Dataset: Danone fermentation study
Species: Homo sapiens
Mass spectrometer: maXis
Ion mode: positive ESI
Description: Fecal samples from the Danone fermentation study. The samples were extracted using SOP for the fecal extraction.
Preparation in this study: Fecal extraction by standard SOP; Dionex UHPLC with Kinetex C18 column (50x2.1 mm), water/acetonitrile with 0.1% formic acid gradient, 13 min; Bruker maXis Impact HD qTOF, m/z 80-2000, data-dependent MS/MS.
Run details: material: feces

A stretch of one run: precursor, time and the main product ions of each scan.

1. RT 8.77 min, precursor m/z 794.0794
99.079;16% | 115.074;20% | 117.091;100% | 135.098;10% | 137.107;17% | 146.108;15% | 157.123;16% | 166.128;11% | 175.131;64% | 176.138;17% | 188.065;9% | 191.130;8% | 204.156;16% | 231.160;13% | 232.156;10% | 233.177;63% | 247.236;8% | 262.196;12% | 291.218;35% | 302.216;11% | 320.235;22% | 320.756;10% | 349.255;9% | 367.260;9% | 541.395;13% | 597.432;10% | 715.504;10% | 716.519;9% | 747.480;10% | 748.494;11% | 756.497;9% | 764.394;9% | 790.546;13% | 792.490;13% | 792.543;15% | 794.080;9%

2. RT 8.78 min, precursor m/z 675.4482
81.032;5% | 87.044;4% | 96.116;3% | 99.081;8% | 117.090;7% | 123.079;2% | 127.084;2% | 155.109;2% | 157.124;9% | 206.139;6% | 213.115;2% | 233.175;4% | 264.183;2% | 269.073;2% | 293.201;2% | 317.890;2% | 337.103;45% | 338.114;5% | 353.219;2% | 365.092;6% | 365.136;59% | 366.139;8% | 393.193;3% | 411.267;4% | 545.357;2% | 585.395;2% | 652.449;6% | 652.946;3% | 664.219;3% | 671.945;3% | 672.449;5% | 672.966;27% | 673.389;3% | 673.469;20% | 673.505;13% | 675.450;100%

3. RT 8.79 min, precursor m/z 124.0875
83.060;2% | 124.087;100%

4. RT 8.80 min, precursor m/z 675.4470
81.029;3% | 87.043;7% | 99.078;3% | 100.082;4% | 101.091;2% | 157.121;5% | 175.119;3% | 177.117;3% | 204.182;2% | 215.168;5% | 233.172;4% | 235.159;3% | 269.121;2% | 322.232;4% | 337.064;3% | 337.106;26% | 337.686;2% | 338.101;4% | 338.242;3% | 344.913;2% | 353.235;2% | 353.272;2% | 365.136;51% | 366.140;5% | 371.235;4% | 411.347;2% | 441.284;2% | 533.258;2% | 539.943;3% | 631.401;2% | 652.936;2% | 672.461;3% | 672.547;3% | 672.971;20% | 673.474;23% | 675.448;100%

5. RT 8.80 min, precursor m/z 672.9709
97.098;14% | 99.080;44% | 157.123;58% | 158.128;15% | 173.123;15% | 177.116;21% | 185.114;15% | 203.126;14% | 210.084;18% | 214.199;19% | 215.164;35% | 221.059;18% | 227.124;21% | 233.171;25% | 235.162;52% | 330.223;14% | 337.102;28% | 359.190;14% | 365.145;23% | 429.288;17% | 448.330;21% | 532.535;15% | 618.454;18% | 652.451;31% | 652.950;14% | 653.459;17% | 669.432;78% | 669.932;87% | 670.003;30% | 670.436;78% | 670.497;41% | 670.956;31% | 671.037;16% | 671.467;45% | 672.979;100%

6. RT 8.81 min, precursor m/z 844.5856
77.040;6% | 87.048;8% | 101.097;14% | 155.106;6% | 155.144;7% | 166.132;9% | 189.080;8% | 213.117;7% | 258.161;6% | 281.179;7% | 285.811;7% | 337.105;31% | 338.110;19% | 365.133;44% | 366.102;7% | 366.143;19% | 455.304;7% | 578.963;8% | 612.930;10% | 646.449;9% | 756.987;38% | 783.067;9% | 800.028;7% | 822.019;9% | 825.883;7% | 839.729;7% | 840.938;16% | 841.143;9% | 841.233;10% | 841.571;41% | 841.908;21% | 842.107;20% | 842.263;26% | 842.545;8% | 842.596;18% | 844.582;100%

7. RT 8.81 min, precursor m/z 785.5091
87.043;19% | 101.094;10% | 102.098;11% | 108.084;10% | 113.092;10% | 145.099;13% | 190.897;13% | 215.142;11% | 221.120;9% | 237.143;11% | 258.160;10% | 297.208;10% | 310.194;10% | 331.705;9% | 345.722;10% | 377.238;12% | 385.222;11% | 412.349;9% | 458.131;15% | 609.324;11% | 668.470;8% | 710.797;10% | 733.981;10% | 762.502;12% | 763.009;16% | 763.983;12% | 764.860;10% | 781.567;23% | 781.659;10% | 782.347;10% | 782.544;17% | 782.585;18% | 783.032;21% | 783.535;38% | 783.621;26% | 785.519;100%

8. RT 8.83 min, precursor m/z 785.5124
81.030;3% | 87.045;26% | 115.078;3% | 117.082;4% | 195.048;3% | 200.124;4% | 203.127;4% | 215.140;3% | 233.172;6% | 258.161;4% | 261.167;3% | 272.197;4% | 284.811;4% | 285.140;4% | 299.739;3% | 337.107;5% | 338.111;3% | 359.215;3% | 503.303;3% | 616.421;3% | 640.169;3% | 752.027;3% | 762.519;10% | 763.006;3% | 764.011;4% | 776.142;4% | 777.737;3% | 781.543;5% | 782.566;5% | 783.040;37% | 783.190;7% | 783.407;3% | 783.536;42% | 785.516;100%

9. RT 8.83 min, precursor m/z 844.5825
157.108;9% | 175.128;8% | 197.116;4% | 203.065;4% | 203.126;4% | 215.143;10% | 217.181;5% | 244.167;12% | 273.186;5% | 337.082;7% | 337.107;7% | 365.132;26% | 366.140;7% | 389.249;6% | 397.264;5% | 422.316;5% | 462.776;4% | 533.410;4% | 543.916;5% | 621.399;5% | 661.443;9% | 679.506;5% | 744.839;4% | 757.118;4% | 839.249;4% | 840.770;7% | 840.885;5% | 841.234;8% | 841.583;15% | 841.894;8% | 842.095;14% | 842.272;5% | 842.323;6% | 842.608;19% | 842.678;5% | 844.579;100%

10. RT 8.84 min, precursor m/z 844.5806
87.046;4% | 131.034;2% | 175.135;10% | 177.116;3% | 221.146;2% | 233.173;6% | 284.065;2% | 285.059;2% | 291.200;2% | 329.204;2% | 337.100;7% | 338.101;4% | 360.256;2% | 365.138;10% | 366.134;3% | 389.765;2% | 402.795;2% | 583.358;3% | 674.356;2% | 675.949;2% | 677.449;3% | 684.458;2% | 719.491;2% | 775.014;2% | 785.634;2% | 795.558;2% | 802.068;3% | 840.897;10% | 841.179;2% | 841.238;7% | 841.589;9% | 841.900;4% | 842.105;18% | 842.248;4% | 842.611;18% | 844.581;100%

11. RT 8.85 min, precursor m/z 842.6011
87.047;12% | 88.046;12% | 117.090;51% | 143.079;13% | 152.113;12% | 157.021;12% | 175.136;23% | 214.907;12% | 337.095;24% | 338.103;12% | 365.133;42% | 366.142;18% | 367.139;14% | 389.256;13% | 414.268;16% | 515.360;12% | 677.916;12% | 713.499;14% | 749.997;12% | 756.494;19% | 756.996;22% | 757.505;18% | 757.798;13% | 775.080;13% | 838.572;13% | 839.534;12% | 839.583;28% | 839.913;17% | 840.133;23% | 840.604;16% | 840.896;37% | 841.076;22% | 842.612;100%

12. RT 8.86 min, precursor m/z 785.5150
81.030;1% | 87.043;15% | 115.075;2% | 117.093;2% | 200.123;1% | 203.121;3% | 229.142;1% | 287.189;2% | 287.685;2% | 329.191;1% | 337.101;2% | 342.189;1% | 403.281;3% | 545.359;1% | 591.366;2% | 683.985;1% | 704.475;1% | 708.466;1% | 740.512;1% | 743.532;1% | 762.508;3% | 763.027;3% | 763.514;1% | 765.492;1% | 781.564;2% | 782.864;1% | 783.034;31% | 783.418;2% | 783.539;28% | 785.516;100%

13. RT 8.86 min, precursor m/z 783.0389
81.032;17% | 87.043;73% | 117.092;18% | 145.085;19% | 169.919;7% | 200.127;10% | 203.124;22% | 222.115;7% | 229.138;19% | 261.170;14% | 265.201;8% | 287.188;7% | 313.221;10% | 341.201;12% | 515.336;9% | 683.983;10% | 733.497;11% | 739.513;10% | 762.509;29% | 763.012;16% | 779.490;7% | 780.003;8% | 780.507;12% | 780.551;29% | 780.898;7% | 781.062;17% | 783.042;100%

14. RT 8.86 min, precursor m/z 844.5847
99.043;1% | 117.091;2% | 162.909;2% | 175.130;7% | 186.126;2% | 264.181;2% | 275.134;1% | 291.210;1% | 331.206;2% | 337.104;5% | 338.120;1% | 360.237;2% | 365.137;3% | 413.282;1% | 505.341;2% | 671.438;1% | 756.985;2% | 757.277;1% | 786.532;1% | 821.336;2% | 840.586;2% | 840.889;1% | 841.030;1% | 841.239;4% | 841.581;13% | 841.924;3% | 842.111;10% | 842.508;2% | 842.607;19% | 842.944;1% | 844.584;100%

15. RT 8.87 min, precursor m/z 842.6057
81.032;17% | 87.043;10% | 117.090;27% | 175.131;11% | 201.022;7% | 215.146;10% | 263.860;8% | 273.173;8% | 280.218;8% | 291.212;10% | 313.204;13% | 337.101;12% | 365.137;9% | 389.248;15% | 487.326;8% | 677.465;7% | 719.472;7% | 756.499;11% | 757.518;8% | 768.750;7% | 796.559;10% | 839.591;17% | 839.905;10% | 840.138;14% | 840.556;8% | 840.623;9% | 840.906;19% | 841.094;11% | 842.606;100%

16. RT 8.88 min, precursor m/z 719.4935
99.079;6% | 101.094;3% | 133.093;3% | 190.900;5% | 206.142;3% | 229.148;4% | 233.170;4% | 235.124;3% | 235.158;3% | 244.176;3% | 244.917;3% | 248.832;3% | 286.845;3% | 291.190;3% | 293.704;4% | 305.873;4% | 331.242;5% | 353.232;4% | 357.283;4% | 358.287;7% | 371.032;3% | 389.253;3% | 429.287;3% | 483.378;3% | 494.602;3% | 662.148;3% | 698.935;3% | 715.564;3% | 716.577;5% | 716.929;4% | 717.011;11% | 717.413;3% | 717.508;12% | 719.495;100%

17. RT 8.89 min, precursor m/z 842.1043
87.043;13% | 117.092;18% | 175.131;22% | 215.145;6% | 233.175;8% | 244.164;12% | 273.185;5% | 273.696;6% | 291.186;6% | 337.103;17% | 365.138;8% | 389.248;12% | 447.300;10% | 505.334;8% | 679.481;7% | 680.481;6% | 737.493;7% | 756.495;6% | 756.995;7% | 757.503;7% | 795.550;9% | 833.597;7% | 838.560;7% | 839.262;7% | 839.585;14% | 839.616;15% | 839.913;8% | 840.137;17% | 840.348;5% | 842.104;100%

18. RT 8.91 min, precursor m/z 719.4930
81.070;4% | 99.079;2% | 117.092;3% | 157.122;4% | 159.114;2% | 163.116;3% | 175.134;4% | 177.119;3% | 177.166;2% | 180.057;2% | 186.124;2% | 190.906;3% | 200.121;2% | 206.136;5% | 215.173;2% | 233.176;3% | 235.151;3% | 249.949;2% | 265.171;2% | 273.210;2% | 293.712;3% | 311.193;3% | 341.297;2% | 351.250;3% | 357.278;6% | 359.219;2% | 359.289;3% | 429.282;4% | 435.258;2% | 658.871;3% | 691.318;2% | 716.570;6% | 717.007;16% | 717.444;4% | 717.509;14% | 719.491;100%

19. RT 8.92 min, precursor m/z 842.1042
81.031;11% | 115.075;7% | 117.090;22% | 157.105;9% | 175.133;21% | 233.176;9% | 302.218;14% | 331.224;6% | 337.102;10% | 365.134;12% | 389.251;15% | 447.291;15% | 448.309;6% | 505.333;9% | 563.378;13% | 621.419;8% | 679.462;12% | 680.478;9% | 737.515;7% | 795.515;8% | 795.557;10% | 833.586;7% | 839.920;6% | 840.138;10% | 842.106;100%

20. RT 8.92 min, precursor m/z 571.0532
85.107;6% | 90.061;5% | 117.089;16% | 119.075;5% | 205.154;5% | 216.157;5% | 218.052;4% | 244.169;6% | 247.832;9% | 266.844;4% | 267.181;6% | 282.279;13% | 283.266;6% | 284.285;13% | 310.309;5% | 311.323;6% | 312.309;11% | 315.245;5% | 337.102;5% | 341.194;5% | 400.950;4% | 411.358;5% | 471.560;5% | 567.628;4% | 568.569;7% | 569.236;4% | 569.460;6% | 571.054;100%

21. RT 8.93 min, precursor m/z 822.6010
87.043;14% | 99.079;15% | 108.087;10% | 115.073;27% | 117.092;100% | 118.093;13% | 137.110;29% | 146.116;8% | 158.126;10% | 159.140;20% | 166.127;10% | 175.132;64% | 176.136;12% | 190.901;8% | 204.150;13% | 223.136;7% | 231.159;7% | 233.174;41% | 262.195;32% | 291.214;37% | 315.903;9% | 320.240;14% | 337.109;20% | 349.263;11% | 350.268;8% | 425.311;16% | 465.333;8% | 583.396;9% | 599.435;8% | 763.856;11% | 764.522;16% | 819.068;8% | 819.568;12% | 820.553;25% | 820.928;13% | 821.070;10%

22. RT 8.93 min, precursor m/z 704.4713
80.055;5% | 99.042;5% | 99.077;4% | 100.086;3% | 157.122;18% | 167.054;3% | 175.130;5% | 215.160;6% | 225.042;4% | 233.180;5% | 264.196;3% | 279.177;3% | 307.695;3% | 356.935;4% | 365.133;28% | 371.238;9% | 377.186;3% | 418.184;6% | 487.326;5% | 603.488;3% | 650.045;4% | 669.525;3% | 681.455;5% | 682.431;3% | 682.468;7% | 688.501;4% | 697.658;3% | 700.621;3% | 700.981;4% | 701.462;3% | 701.514;7% | 701.988;16% | 702.077;6% | 702.337;3% | 702.492;26% | 704.469;100%

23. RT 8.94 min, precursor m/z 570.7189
166.127;6% | 186.124;7% | 187.151;7% | 215.146;10% | 229.152;9% | 244.175;6% | 247.833;8% | 267.178;9% | 282.276;12% | 283.281;17% | 284.281;8% | 300.309;6% | 305.886;7% | 310.309;13% | 311.313;26% | 312.309;16% | 313.328;7% | 359.206;7% | 409.263;8% | 410.283;6% | 412.396;7% | 425.315;6% | 487.369;6% | 487.823;8% | 503.325;7% | 506.336;6% | 511.767;7% | 521.863;6% | 563.372;7% | 567.570;51% | 568.587;15% | 570.720;100%

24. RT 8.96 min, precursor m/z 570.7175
87.044;6% | 117.089;9% | 118.096;8% | 175.130;7% | 247.827;7% | 267.142;8% | 267.178;7% | 282.282;35% | 283.285;56% | 284.293;19% | 300.311;9% | 302.318;6% | 310.330;20% | 311.316;26% | 312.320;27% | 313.321;9% | 328.335;8% | 337.109;6% | 377.835;8% | 405.207;6% | 527.335;6% | 563.371;9% | 564.407;6% | 567.484;7% | 567.575;80% | 568.352;7% | 568.584;11% | 570.719;100%

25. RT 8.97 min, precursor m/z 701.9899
99.078;63% | 117.091;42% | 133.088;18% | 157.128;18% | 158.124;17% | 186.072;24% | 199.135;17% | 219.824;31% | 233.176;24% | 264.176;20% | 289.187;18% | 291.221;28% | 351.255;28% | 363.238;27% | 365.133;65% | 372.726;17% | 384.321;23% | 417.237;22% | 471.276;19% | 542.695;22% | 637.477;18% | 657.578;20% | 679.462;20% | 681.452;18% | 681.985;22% | 698.452;100% | 698.571;27% | 698.960;88% | 699.464;77% | 699.514;34% | 699.983;60% | 700.475;34% | 701.993;56%

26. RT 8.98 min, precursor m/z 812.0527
81.027;18% | 87.045;100% | 99.079;17% | 115.074;36% | 117.090;34% | 166.134;17% | 172.072;20% | 175.137;20% | 233.182;31% | 269.163;18% | 329.183;17% | 331.737;17% | 337.103;69% | 360.242;17% | 389.245;19% | 418.757;19% | 431.724;23% | 438.806;18% | 439.300;20% | 439.652;17% | 448.294;17% | 458.322;18% | 570.408;19% | 573.380;17% | 583.406;25% | 677.235;21% | 747.501;19% | 747.785;18% | 762.510;30% | 763.022;27% | 763.563;18% | 792.538;39% | 802.574;17% | 808.497;21% | 810.087;17% | 812.056;78%

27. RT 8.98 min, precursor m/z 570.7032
190.912;11% | 195.151;13% | 206.141;11% | 233.180;11% | 243.171;10% | 247.825;9% | 248.169;15% | 267.180;15% | 281.286;8% | 282.280;48% | 282.303;21% | 283.281;93% | 284.284;25% | 293.191;11% | 299.312;13% | 300.314;21% | 305.877;10% | 309.320;11% | 310.314;58% | 311.266;10% | 311.315;88% | 312.310;59% | 325.224;8% | 328.340;24% | 329.343;26% | 386.396;9% | 496.862;11% | 523.386;9% | 553.470;9% | 563.378;9% | 567.574;100% | 568.454;9% | 568.568;55%

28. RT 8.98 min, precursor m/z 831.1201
87.042;48% | 99.080;59% | 101.095;39% | 115.077;28% | 117.092;87% | 157.117;41% | 159.139;39% | 175.110;30% | 175.132;43% | 185.120;22% | 186.122;47% | 215.143;53% | 233.174;66% | 234.176;21% | 243.182;20% | 244.167;56% | 273.186;70% | 291.217;27% | 302.208;57% | 331.227;31% | 360.758;26% | 389.253;67% | 445.278;21% | 447.288;60% | 448.292;23% | 505.330;44% | 561.360;21% | 563.377;55% | 621.417;26% | 661.435;23% | 679.463;27% | 737.505;30% | 795.548;41% | 828.547;85% | 829.056;75% | 829.565;100%

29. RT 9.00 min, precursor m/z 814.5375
87.044;14% | 99.080;3% | 101.097;3% | 117.092;4% | 175.134;2% | 187.132;1% | 190.900;2% | 203.130;3% | 233.176;3% | 255.156;1% | 258.163;2% | 261.163;1% | 267.174;2% | 305.865;2% | 316.212;1% | 337.106;3% | 338.112;2% | 365.134;2% | 367.168;2% | 409.267;2% | 620.418;1% | 669.950;2% | 763.017;2% | 764.854;1% | 791.528;6% | 792.039;4% | 808.210;1% | 811.603;2% | 812.061;24% | 812.417;2% | 812.562;27% | 814.536;100%

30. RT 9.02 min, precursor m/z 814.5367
81.032;3% | 87.044;14% | 99.081;1% | 117.090;4% | 145.088;2% | 157.126;3% | 166.133;2% | 175.836;1% | 186.126;1% | 203.126;3% | 233.175;2% | 258.161;2% | 261.170;3% | 284.703;2% | 287.184;1% | 313.197;1% | 337.104;3% | 338.111;1% | 409.305;1% | 417.248;2% | 475.282;1% | 587.552;1% | 727.468;2% | 740.020;1% | 762.510;2% | 763.012;1% | 763.502;1% | 764.033;1% | 791.534;7% | 792.035;3% | 792.529;5% | 811.085;2% | 811.620;2% | 812.058;36% | 812.561;29% | 814.537;100%

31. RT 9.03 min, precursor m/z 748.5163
81.030;13% | 87.043;11% | 108.084;10% | 117.091;5% | 157.122;9% | 159.135;6% | 166.128;5% | 175.133;7% | 190.040;5% | 207.103;5% | 215.156;10% | 233.174;17% | 236.157;5% | 247.176;5% | 261.170;6% | 273.204;5% | 279.185;5% | 291.222;13% | 295.200;5% | 342.188;5% | 371.246;6% | 389.243;8% | 508.477;5% | 612.418;5% | 661.457;5% | 669.438;6% | 707.448;5% | 728.012;6% | 740.361;5% | 744.843;5% | 745.129;5% | 745.515;9% | 745.854;6% | 746.030;18% | 746.534;12% | 748.512;100%

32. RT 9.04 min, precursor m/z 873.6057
81.032;3% | 101.077;3% | 115.076;3% | 175.133;5% | 186.129;3% | 215.144;3% | 233.171;3% | 306.209;3% | 309.228;3% | 311.080;3% | 337.103;11% | 365.137;2% | 389.259;3% | 395.368;3% | 408.288;2% | 450.312;3% | 466.262;4% | 561.358;3% | 587.789;3% | 621.404;3% | 635.663;3% | 668.956;3% | 756.509;3% | 787.027;3% | 814.486;3% | 820.426;2% | 821.440;4% | 822.563;5% | 866.258;3% | 870.586;3% | 871.002;3% | 871.126;16% | 871.190;3% | 871.627;17% | 872.046;4% | 873.606;100%

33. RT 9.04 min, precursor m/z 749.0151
87.040;7% | 99.078;4% | 117.092;15% | 186.122;5% | 195.160;6% | 199.879;6% | 204.158;4% | 206.140;8% | 216.169;5% | 229.148;7% | 233.173;7% | 244.169;9% | 248.861;5% | 258.136;5% | 284.806;6% | 291.218;10% | 331.230;6% | 359.202;4% | 371.237;4% | 378.272;5% | 380.262;4% | 541.421;4% | 596.717;4% | 612.426;4% | 618.981;4% | 665.537;5% | 669.965;4% | 701.478;8% | 719.490;4% | 737.534;6% | 745.545;5% | 745.855;7% | 746.042;7% | 746.537;27% | 747.507;17% | 749.017;100%

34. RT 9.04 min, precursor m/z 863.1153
81.025;10% | 87.044;16% | 99.079;15% | 117.090;100% | 133.081;10% | 146.109;10% | 157.116;10% | 159.059;11% | 166.968;12% | 175.132;66% | 185.861;9% | 186.127;34% | 190.901;23% | 215.148;36% | 231.160;10% | 233.173;27% | 234.182;11% | 244.166;37% | 245.179;11% | 256.178;11% | 273.190;24% | 291.208;21% | 294.246;10% | 313.203;13% | 358.815;12% | 360.110;13% | 366.134;16% | 371.239;10% | 407.293;14% | 418.291;11% | 444.205;10% | 447.287;13% | 542.709;13% | 587.545;10% | 695.394;9% | 860.595;9%

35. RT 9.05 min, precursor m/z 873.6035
117.062;1% | 117.091;5% | 118.099;1% | 157.100;3% | 157.124;3% | 175.136;2% | 194.142;2% | 273.188;2% | 313.157;1% | 313.204;1% | 329.245;2% | 331.230;2% | 337.105;3% | 365.134;2% | 389.782;2% | 429.266;1% | 503.330;1% | 523.661;1% | 564.387;2% | 587.358;1% | 587.547;2% | 599.566;1% | 620.904;1% | 704.485;2% | 707.471;2% | 785.522;1% | 786.008;1% | 786.534;2% | 795.525;1% | 816.865;1% | 870.109;1% | 870.632;3% | 871.007;2% | 871.132;22% | 871.626;15% | 873.605;100%

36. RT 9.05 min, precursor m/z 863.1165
87.041;8% | 99.079;12% | 101.073;8% | 117.090;100% | 157.075;9% | 157.126;25% | 172.198;8% | 175.131;40% | 186.120;13% | 190.902;8% | 205.135;8% | 215.139;29% | 229.148;8% | 233.176;64% | 235.133;8% | 244.170;32% | 245.172;11% | 273.184;53% | 291.218;10% | 302.203;12% | 331.731;17% | 337.108;13% | 360.261;9% | 371.242;16% | 389.241;8% | 389.260;8% | 389.776;8% | 407.297;12% | 447.809;8% | 675.372;8% | 785.507;18% | 795.555;9% | 832.076;8% | 841.246;9% | 853.588;11% | 860.636;12%

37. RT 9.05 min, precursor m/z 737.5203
81.029;9% | 87.044;12% | 99.080;46% | 101.095;22% | 117.093;11% | 157.123;71% | 160.149;10% | 198.085;11% | 206.141;33% | 215.162;11% | 233.175;19% | 255.907;9% | 264.173;9% | 273.212;9% | 293.204;16% | 296.204;9% | 299.091;9% | 322.221;19% | 322.728;11% | 337.106;19% | 421.241;9% | 443.266;9% | 443.330;9% | 477.408;9% | 543.355;11% | 563.516;10% | 565.571;9% | 604.422;15% | 733.502;27% | 733.995;42% | 734.492;46% | 734.983;20% | 735.340;10% | 735.464;100% | 735.587;10% | 735.993;13%

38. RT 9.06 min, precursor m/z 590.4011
115.074;2% | 310.310;4% | 587.549;100% | 588.391;2% | 588.553;45% | 590.398;18%

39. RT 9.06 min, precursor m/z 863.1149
81.030;13% | 87.043;14% | 101.098;16% | 115.072;12% | 117.091;100% | 157.117;21% | 175.132;68% | 186.123;28% | 204.155;11% | 215.144;40% | 231.162;14% | 233.175;70% | 234.173;13% | 244.168;30% | 270.708;12% | 273.188;42% | 274.196;17% | 291.220;26% | 302.205;14% | 303.208;22% | 331.226;18% | 337.098;12% | 349.255;11% | 358.816;11% | 361.257;10% | 365.136;12% | 389.254;16% | 418.293;10% | 429.294;18% | 447.297;13% | 476.338;16% | 563.360;21% | 793.541;11% | 795.546;12% | 854.605;10% | 860.918;11%

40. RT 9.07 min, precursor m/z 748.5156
87.043;6% | 99.078;3% | 115.079;3% | 117.094;3% | 157.119;5% | 175.138;12% | 186.124;5% | 215.152;4% | 233.175;3% | 241.095;4% | 248.184;3% | 262.197;3% | 300.735;2% | 327.218;2% | 411.888;3% | 431.296;3% | 519.338;3% | 545.367;4% | 589.309;3% | 649.421;3% | 666.867;3% | 705.996;2% | 744.836;3% | 745.042;2% | 745.538;5% | 745.564;6% | 746.040;14% | 746.150;3% | 746.544;16% | 746.632;3% | 748.516;100%
